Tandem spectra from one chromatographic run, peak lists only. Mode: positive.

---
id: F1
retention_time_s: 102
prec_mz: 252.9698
peak_list:
  198.929: 100
  234.948: 68
  216.943: 58
  219.892: 33
  158.935: 30
  174.980: 30
  143.968: 26
  48.027: 25
  114.992: 23
  185.039: 23
  150.964: 22
  136.062: 21
  208.926: 21
  183.038: 19
  217.936: 19
  171.960: 18
  200.927: 18
  196.939: 17
  236.956: 17
  218.934: 14
  138.961: 9
  201.787: 5

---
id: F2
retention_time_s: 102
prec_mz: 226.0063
peak_list:
  174.983: 100
  184.968: 89
  156.973: 88
  120.953: 54
  126.972: 51
  116.974: 44
  196.922: 43
  138.959: 42
  148.945: 42
  101.948: 40
  166.976: 39
  156.888: 38
  165.064: 36
  130.945: 35
  165.927: 34
  210.991: 33
  104.960: 32
  163.905: 30
  122.951: 28
  194.911: 27
  177.904: 21
  179.063: 20

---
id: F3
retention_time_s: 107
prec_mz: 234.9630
peak_list:
  198.929: 100
  216.938: 76
  150.974: 57
  150.957: 48
  199.923: 48
  168.923: 46
  134.936: 44
  178.946: 43
  177.899: 41
  104.957: 40
  208.929: 40
  101.948: 38
  136.922: 38
  231.938: 37
  218.944: 36
  221.086: 36
  102.978: 35
  156.973: 35
  174.967: 35
  184.971: 35
  203.927: 35
  136.067: 34
  154.984: 34
  200.929: 34
  220.867: 34
  205.069: 32
  150.061: 32
  152.949: 32
  233.150: 32
  160.905: 31
  143.939: 30
  158.929: 30
  168.855: 29
  154.935: 27
  168.969: 27
  214.959: 27

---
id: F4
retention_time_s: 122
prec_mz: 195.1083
peak_list:
  156.962: 100
  140.963: 76
  174.970: 65
  138.951: 44
  153.021: 44
  136.102: 36
  140.939: 34
  116.059: 32
  134.939: 31
  165.024: 29
  172.920: 29
  178.907: 29
  116.931: 27

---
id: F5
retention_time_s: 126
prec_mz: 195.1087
peak_list:
  174.971: 100
  138.968: 51
  156.963: 50
  138.952: 48
  122.967: 47
  120.929: 40
  120.956: 40
  118.965: 34
  162.913: 34
  136.976: 32
  152.947: 10

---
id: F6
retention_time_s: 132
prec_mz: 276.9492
peak_list:
  234.951: 100
  123.075: 51
  182.930: 43
  135.026: 41
  162.935: 40
  248.926: 38
  115.030: 37
  211.998: 37
  115.969: 36
  252.949: 36
  156.968: 35
  124.988: 34
  198.941: 33
  216.936: 33
  154.908: 31
  194.909: 30
  137.104: 29
  259.993: 27
  254.890: 22
  268.874: 19
  216.962: 15
  252.035: 14
  178.093: 13
  227.093: 9
  201.036: 6

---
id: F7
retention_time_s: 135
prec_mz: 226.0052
peak_list:
  120.952: 100
  156.973: 64
  126.967: 57
  184.968: 49
  174.987: 49
  98.959: 35
  137.959: 35
  218.899: 32
  96.935: 32
  104.957: 32
  136.941: 32
  148.966: 32
  174.946: 32
  118.963: 31
  140.979: 31
  185.971: 30
  138.963: 29
  152.038: 29
  166.957: 28
  116.969: 27
  126.034: 27
  158.957: 26
  108.031: 24
  170.952: 23
  99.917: 22
  114.949: 22
  176.963: 21
  101.946: 20
  121.952: 19
  131.082: 18
  116.992: 7

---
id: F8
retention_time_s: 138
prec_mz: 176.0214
peak_list:
  138.952: 100
  156.960: 50
  158.968: 45
  156.977: 35
  103.071: 29
  139.957: 29
  140.953: 29
  119.953: 26
  101.958: 26
  120.953: 26
  130.129: 26
  173.000: 26
  104.895: 25
  146.094: 22
  116.981: 21
  122.945: 20
  157.954: 19
  140.839: 16
  169.891: 15
  112.008: 14
  123.091: 8

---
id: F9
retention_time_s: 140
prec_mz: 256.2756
peak_list:
  200.920: 100
  169.920: 81
  216.927: 80
  158.974: 65
  234.936: 64
  165.908: 59
  217.922: 56
  163.832: 52
  203.039: 52
  220.906: 51
  218.933: 47
  157.095: 46
  192.957: 46
  131.082: 45
  183.911: 45
  123.117: 44
  136.083: 44
  138.966: 44
  198.929: 44
  194.947: 42
  235.935: 42
  139.078: 41
  151.964: 38
  199.917: 37
  162.979: 36
  236.939: 36
  204.940: 33
  139.116: 32
  209.925: 32
  165.979: 26
  137.970: 21
  218.134: 20
  109.887: 19
  198.955: 15
  220.953: 8

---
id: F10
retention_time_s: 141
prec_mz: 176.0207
peak_list:
  138.949: 100
  156.962: 88
  120.954: 79
  106.965: 54
  168.967: 52
  116.972: 44
  122.943: 44
  140.958: 44
  157.960: 42
  124.971: 36
  139.948: 34
  118.963: 16

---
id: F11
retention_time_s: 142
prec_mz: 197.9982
peak_list:
  156.967: 100
  174.972: 60
  154.908: 43
  113.940: 42
  158.969: 41
  106.988: 40
  168.964: 37
  176.963: 36
  173.992: 35
  116.929: 34
  136.913: 33
  138.950: 32
  134.941: 30
  175.969: 29
  140.955: 29
  100.098: 27
  185.117: 26
  105.067: 25
  122.947: 25
  152.954: 25
  157.957: 25
  150.952: 25
  101.952: 23
  157.930: 18
  160.154: 14
  120.954: 10

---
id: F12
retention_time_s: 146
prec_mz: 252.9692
peak_list:
  198.929: 100
  216.941: 63
  234.942: 55
  130.006: 24
  218.952: 23
  235.947: 22
  200.923: 21
  158.941: 20
  184.971: 20
  219.929: 19
  156.973: 18
  199.929: 18
  217.922: 17
  151.003: 16
  116.944: 16
  166.962: 16
  172.888: 15
  107.913: 12
  232.967: 11
  236.997: 9
  214.119: 6

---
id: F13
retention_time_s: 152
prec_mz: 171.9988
peak_list:
  138.954: 100
  156.955: 81
  128.962: 52
  148.946: 41
  128.055: 40
  117.930: 39
  116.929: 38
  93.927: 33
  156.975: 31
  94.894: 30
  134.938: 30
  120.938: 16
  128.109: 8

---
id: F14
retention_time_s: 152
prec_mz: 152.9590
peak_list:
  116.929: 100
  89.937: 36
  134.941: 13
  136.992: 5

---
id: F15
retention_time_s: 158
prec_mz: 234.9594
peak_list:
  198.926: 100
  216.940: 76
  100.952: 55
  184.979: 52
  217.948: 52
  165.943: 50
  173.910: 49
  106.979: 45
  168.974: 45
  121.087: 44
  133.978: 44
  149.929: 43
  125.933: 41
  200.917: 41
  156.973: 40
  100.992: 39
  146.918: 39
  120.956: 37
  158.992: 36
  194.969: 32
  116.944: 31
  201.165: 30
  150.969: 28
  127.965: 22
  168.925: 22
  178.941: 14

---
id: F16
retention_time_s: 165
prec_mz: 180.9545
peak_list:
  88.026: 100
  137.060: 88
  123.957: 86
  113.962: 82
  97.970: 79
  114.953: 79
  116.928: 74
  136.971: 72
  139.917: 70
  126.965: 63
  117.982: 61
  164.941: 61
  164.967: 61
  141.947: 60
  140.950: 56
  170.923: 53
  115.960: 51
  100.936: 40
  154.999: 19

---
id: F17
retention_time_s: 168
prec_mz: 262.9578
peak_list:
  234.946: 100
  200.932: 94
  234.968: 73
  216.951: 56
  184.065: 47
  183.976: 46
  198.930: 44
  142.936: 41
  239.915: 40
  220.876: 39
  246.929: 39
  136.925: 38
  178.912: 38
  196.940: 38
  226.943: 36
  165.897: 35
  204.021: 34
  205.140: 34
  233.956: 34
  111.079: 33
  206.926: 32
  188.040: 31
  234.120: 31
  235.951: 27
  184.906: 26
  152.947: 23

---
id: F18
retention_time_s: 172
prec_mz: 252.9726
peak_list:
  198.927: 100
  234.949: 91
  216.940: 70
  187.031: 51
  235.942: 50
  129.098: 43
  199.014: 42
  205.887: 40
  218.943: 40
  196.914: 39
  198.863: 39
  158.914: 35
  134.941: 35
  165.896: 30
  133.099: 28
  216.906: 27
  235.773: 24
  111.903: 23
  180.922: 23
  207.263: 19
  200.923: 17
  199.908: 14
  236.942: 14

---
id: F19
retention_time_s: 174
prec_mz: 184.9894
peak_list:
  120.952: 100
  100.870: 63
  117.962: 54
  164.046: 53
  124.975: 52
  128.958: 50
  138.965: 50
  88.954: 49
  100.957: 48
  115.965: 48
  128.940: 48
  175.012: 48
  118.962: 47
  126.979: 46
  119.964: 44
  122.936: 44
  164.972: 44
  130.952: 43
  159.924: 43
  176.981: 43
  156.975: 41
  114.953: 40
  126.973: 39
  154.987: 39
  154.962: 38
  174.977: 36
  116.057: 29
  101.960: 10

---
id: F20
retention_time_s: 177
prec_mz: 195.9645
peak_list:
  174.974: 100
  156.963: 94
  138.946: 48
  158.969: 39
  146.975: 39
  106.993: 37
  176.985: 36
  178.931: 36
  176.066: 35
  110.070: 33
  120.952: 33
  112.967: 29
  116.933: 28
  134.938: 20
  171.053: 9

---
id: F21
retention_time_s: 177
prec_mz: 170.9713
peak_list:
  116.930: 100
  134.943: 49
  134.010: 34
  118.933: 31

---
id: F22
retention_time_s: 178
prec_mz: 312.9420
peak_list:
  258.908: 100
  173.936: 62
  181.018: 58
  123.079: 54
  123.110: 54
  205.916: 54
  130.090: 50
  224.923: 50
  233.891: 50
  290.890: 47
  204.918: 46
  231.926: 45
  109.099: 42
  103.053: 41
  278.847: 40
  242.926: 39
  296.912: 39
  276.907: 38
  137.088: 35
  164.025: 35
  253.151: 34
  294.924: 29
  129.071: 28
  155.900: 23
  283.888: 20
  123.095: 18
  215.026: 10

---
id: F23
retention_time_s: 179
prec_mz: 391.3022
peak_list:
  149.023: 100
  313.888: 49
  167.034: 48
  270.891: 48
  303.964: 47
  334.852: 47
  347.191: 46
  345.872: 44
  389.294: 43
  162.076: 39
  307.259: 37
  238.876: 36
  354.888: 35
  257.927: 33
  354.850: 33
  305.197: 29
  324.900: 28
  202.056: 22
  257.962: 21
  338.376: 14
  343.189: 14
  356.949: 13

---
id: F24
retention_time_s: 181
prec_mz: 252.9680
peak_list:
  234.948: 100
  216.945: 61
  198.928: 57
  199.936: 44
  242.923: 37
  138.968: 36
  121.111: 35
  119.065: 35
  200.940: 33
  118.933: 33
  174.991: 30
  235.944: 30
  124.033: 28
  196.942: 28
  140.974: 28
  183.914: 28
  236.955: 28
  184.965: 24
  200.976: 24
  201.920: 23
  232.930: 23
  217.942: 21
  168.920: 21
  181.992: 21
  194.911: 21
  170.959: 20
  136.974: 18
  207.983: 18
  218.125: 17
  236.801: 13
  200.190: 10

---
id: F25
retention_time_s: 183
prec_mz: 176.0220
peak_list:
  138.952: 100
  156.963: 39
  133.986: 32
  120.953: 30
  164.985: 23
  116.973: 21
  122.952: 20
  84.885: 19
  142.983: 17
  128.965: 17
  157.960: 17
  170.967: 16
  140.951: 15
  158.967: 14
  139.953: 12
  157.130: 9
  139.017: 8
  139.052: 8
  165.065: 7
  172.998: 6

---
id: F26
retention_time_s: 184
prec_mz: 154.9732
peak_list:
  124.975: 100
  134.950: 94
  111.964: 55
  106.960: 53
  115.969: 48
  95.057: 44
  133.981: 42
  88.953: 40
  97.955: 36
  152.949: 27
  110.014: 5

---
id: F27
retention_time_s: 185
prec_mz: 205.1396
peak_list:
  138.961: 100
  177.952: 50
  120.951: 47
  140.965: 42
  164.972: 38

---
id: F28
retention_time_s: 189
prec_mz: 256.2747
peak_list:
  236.952: 100
  198.928: 93
  154.927: 64
  123.942: 61
  138.965: 61
  165.904: 53
  156.968: 52
  176.886: 49
  200.920: 49
  232.961: 49
  253.960: 48
  192.877: 47
  193.887: 47
  216.933: 47
  194.908: 46
  164.952: 37
  61.001: 36
  204.921: 35
  234.942: 34
  203.944: 24

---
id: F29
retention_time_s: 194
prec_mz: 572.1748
peak_list:
  152.054: 100
  319.168: 48
  480.795: 46
  364.822: 45
  506.343: 45
  421.052: 44
  534.391: 42
  524.781: 41
  346.013: 40
  112.048: 38
  471.177: 37
  99.982: 36
  324.768: 36
  398.340: 36
  302.277: 31
  568.929: 23
  470.831: 16
  427.863: 14
  423.293: 13
  418.976: 11
  324.860: 5

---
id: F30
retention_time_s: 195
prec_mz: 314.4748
peak_list:
  276.911: 100
  294.919: 39
  269.906: 32
  250.946: 28
  209.923: 27
  227.069: 27
  251.931: 27
  236.915: 26
  129.103: 25
  221.904: 25
  282.104: 25
  229.972: 25
  99.079: 24
  258.897: 24
  308.863: 24
  152.055: 24
  205.129: 24
  260.909: 24
  288.979: 24
  289.107: 24
  296.926: 24
  235.154: 23
  152.072: 22
  249.925: 21
  110.072: 21
  227.885: 21
  251.908: 21
  105.067: 20
  136.929: 20
  252.879: 20
  117.952: 19
  143.104: 19
  271.908: 19
  292.951: 19
  156.893: 18
  271.078: 18

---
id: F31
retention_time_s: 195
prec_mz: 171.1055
peak_list:
  116.929: 100
  134.941: 76
  63.950: 26
  120.943: 26
  105.067: 15

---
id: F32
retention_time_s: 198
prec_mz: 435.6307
peak_list:
  152.056: 100
  136.061: 84
  112.047: 61
  372.261: 54
  369.164: 50
  316.833: 49
  350.831: 48
  346.965: 46
  397.153: 41
  344.013: 40
  369.371: 39
  303.922: 38
  68.029: 36
  328.235: 35
  370.956: 35
  354.056: 35
  162.122: 34
  299.914: 34
  161.064: 33
  216.092: 30
  314.919: 30
  389.841: 30
  356.247: 28
  375.802: 27
  395.144: 27
  259.018: 26
  417.270: 25
  379.155: 23
  376.806: 20
  409.339: 20
  381.850: 18
  378.299: 15
  290.937: 15
  152.138: 14
  378.225: 11
  342.725: 9

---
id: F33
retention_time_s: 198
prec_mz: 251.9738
peak_list:
  198.932: 100
  166.960: 57
  234.954: 53
  216.942: 45
  155.922: 31
  200.938: 29
  145.961: 27
  152.954: 24
  199.917: 24
  243.954: 24
  120.914: 23
  121.914: 23
  206.940: 23
  173.939: 22
  178.907: 22
  79.997: 21
  235.954: 21
  200.933: 20
  223.109: 20
  217.934: 20
  120.956: 19
  208.935: 19
  158.967: 17
  153.987: 14
  174.980: 11
  190.062: 10

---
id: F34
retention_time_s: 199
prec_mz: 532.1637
peak_list:
  112.051: 100
  451.394: 39
  192.109: 38
  464.778: 38
  260.089: 34
  364.932: 32
  240.846: 29
  410.423: 29
  398.388: 28
  410.851: 28
  205.131: 27
  204.160: 26
  245.065: 25
  429.033: 24
  400.723: 23
  434.762: 21
  386.864: 14
  468.829: 11
  342.405: 9
  483.811: 8

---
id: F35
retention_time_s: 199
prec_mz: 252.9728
peak_list:
  198.930: 100
  234.949: 88
  199.925: 42
  236.945: 39
  186.925: 32
  128.994: 29
  192.938: 26
  214.938: 26
  200.926: 23
  218.943: 23
  229.077: 23
  95.888: 22
  167.933: 22
  129.019: 22
  149.131: 22
  95.082: 21
  234.983: 21
  235.975: 21
  158.901: 19
  174.989: 18
  195.086: 18
  205.922: 18
  208.886: 18
  234.077: 18
  194.953: 17
  216.939: 17
  182.981: 16
  200.948: 16
  237.037: 16
  237.847: 11

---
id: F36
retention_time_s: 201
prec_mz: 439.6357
peak_list:
  136.061: 100
  339.883: 57
  310.923: 47
  310.179: 44
  137.066: 43
  130.093: 42
  381.869: 42
  213.049: 38
  365.807: 38
  376.860: 38
  360.894: 38
  332.066: 37
  382.900: 37
  255.026: 36
  362.847: 36
  161.130: 35
  318.720: 34
  391.863: 34
  123.119: 33
  152.059: 32
  332.863: 32
  355.833: 32
  360.856: 31
  378.865: 31
  342.836: 29
  341.231: 28
  430.882: 28
  437.172: 26
  350.869: 26
  284.936: 24
  350.168: 24
  346.865: 21
  388.972: 20
  358.806: 19
  358.843: 19
  397.113: 19

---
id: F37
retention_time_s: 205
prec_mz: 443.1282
peak_list:
  136.063: 100
  365.857: 42
  300.173: 40
  156.079: 39
  365.990: 39
  214.157: 38
  248.941: 38
  249.149: 38
  112.049: 36
  349.937: 35
  396.816: 35
  382.188: 34
  201.084: 32
  137.065: 31
  368.725: 31
  333.885: 30
  323.231: 28
  334.893: 28
  385.081: 28
  152.056: 27
  307.207: 27
  353.843: 27
  414.311: 26
  424.194: 26
  408.092: 25
  337.846: 25
  441.202: 24
  334.831: 23
  395.085: 23
  433.331: 23
  441.277: 23
  314.061: 22
  369.199: 22
  386.844: 21
  147.084: 19
  169.091: 19

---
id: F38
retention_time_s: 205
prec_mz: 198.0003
peak_list:
  122.947: 100
  138.962: 100
  156.960: 90
  140.958: 79
  106.993: 46
  174.971: 46
  176.980: 46
  120.958: 42
  121.956: 41
  166.960: 41
  116.974: 38
  175.969: 37
  192.979: 33
  157.967: 31
  141.021: 28
  96.914: 25
  139.950: 11

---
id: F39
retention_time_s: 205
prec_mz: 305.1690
peak_list:
  226.161: 100
  229.764: 81
  110.074: 68
  266.175: 61
  289.110: 57
  225.901: 56
  230.879: 49
  159.097: 48
  298.190: 46
  302.176: 45
  221.868: 44
  250.155: 44
  254.159: 43
  139.083: 42
  242.905: 42
  252.908: 42
  245.892: 40
  251.896: 40
  216.057: 39
  238.139: 38
  219.904: 35
  244.135: 35
  157.093: 32
  211.055: 32
  165.968: 31
  259.162: 27
  256.076: 23

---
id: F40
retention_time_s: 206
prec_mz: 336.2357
peak_list:
  136.074: 100
  268.141: 57
  129.103: 48
  305.204: 37
  269.121: 37
  223.124: 35
  168.111: 34
  241.143: 34
  332.718: 34
  192.139: 31
  201.096: 31
  214.128: 31
  154.084: 30
  194.142: 30
  245.093: 30
  283.142: 30
  306.694: 30
  175.135: 29
  185.163: 29
  314.933: 29
  129.077: 28
  251.112: 27
  290.113: 27
  146.065: 27
  306.130: 27
  329.672: 27
  129.136: 26
  143.121: 26
  309.153: 26
  317.935: 26
  194.009: 25
  258.138: 25

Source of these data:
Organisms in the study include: Acropora, Porites
Instrument: maXis
Transect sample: A
Material: coral or algae tissue disc
Extract: 70% methanol
Method: maXis qTOF positive mode
Setting: Malden island
Dataset: Southern Line Islands Coral Interactions metabolome
